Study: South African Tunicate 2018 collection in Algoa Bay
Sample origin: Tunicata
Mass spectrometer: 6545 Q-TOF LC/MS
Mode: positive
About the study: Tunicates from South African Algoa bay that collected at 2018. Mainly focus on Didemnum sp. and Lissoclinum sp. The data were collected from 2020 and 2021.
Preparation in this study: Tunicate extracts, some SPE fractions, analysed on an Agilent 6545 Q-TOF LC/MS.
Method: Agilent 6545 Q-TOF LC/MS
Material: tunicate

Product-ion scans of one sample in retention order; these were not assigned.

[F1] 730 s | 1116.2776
strong (>30%): 281.052 341.019 355.070 429.088
medium (5-30%): 73.047 221.085 223.063 266.998 282.049 298.082 342.018 356.071 357.067 371.100 416.039 417.037 430.089 431.084

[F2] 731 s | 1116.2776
strong (>30%): 281.050 355.071 371.100 372.101 445.120 446.120 1116.279
medium (5-30%): 341.013 356.071 357.084 373.100 429.089 430.089 431.091 447.115 503.112 504.104 519.136

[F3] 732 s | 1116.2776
strong (>30%): 73.047 147.065 266.999 281.050 341.018 355.069
medium (5-30%): 148.067 207.031 221.084 223.064 267.999 268.992 282.050 342.019 343.017 356.069 357.067 415.033

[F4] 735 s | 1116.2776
strong (>30%): 371.101 372.104 429.087 445.116
medium (5-30%): 281.051 297.082 341.017 355.069 356.069 373.099 430.089 431.088 446.121 503.109 1116.277
weak (<5%): 282.050 520.138 627.251

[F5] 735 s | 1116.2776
strong (>30%): 73.047 147.065 266.998 281.051 341.018 355.069
medium (5-30%): 74.049 148.065 207.030 221.083 223.065 224.063 268.000 268.998 282.051 342.017 356.070 357.067

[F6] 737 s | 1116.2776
strong (>30%): 355.068 371.102
medium (5-30%): 221.082 281.050 341.017 356.069 372.103 373.100 429.089 430.091 445.119 446.119 447.117 503.110 504.114 1116.275
weak (<5%): 297.084 519.141

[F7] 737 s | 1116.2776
strong (>30%): 341.018 355.070 429.088
medium (5-30%): 73.047 147.065 223.062 266.997 281.051 282.052 283.048 342.020 356.071 357.069 371.101 373.097 415.036 430.091 431.086

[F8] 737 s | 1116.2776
strong (>30%): 73.047 147.065 266.998 281.051 341.018 355.068 356.071
medium (5-30%): 74.047 207.032 208.035 221.082 223.064 267.998 268.998 282.053 326.964 342.018 343.016

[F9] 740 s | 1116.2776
strong (>30%): 281.051 341.017 355.069 356.070 371.101 429.087
medium (5-30%): 73.046 207.032 221.084 223.062 266.998 282.049 342.018 357.068 372.099 430.090 431.087 445.124

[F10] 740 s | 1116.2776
strong (>30%): 73.047 147.065 266.999 281.051 341.019 355.068
medium (5-30%): 74.047 207.032 221.084 223.064 267.998 268.999 282.049 283.054 342.017 343.013 356.071 357.064

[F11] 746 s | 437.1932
strong (>30%): 171.099 437.189
medium (5-30%): 186.048 292.036
weak (<5%): 226.213

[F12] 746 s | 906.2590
strong (>30%): 355.069 429.088 430.089 906.257
medium (5-30%): 73.047 221.083 281.052 282.048 295.104 296.102 297.097 341.019 356.069 357.066 358.067 400.980 431.088 652.136
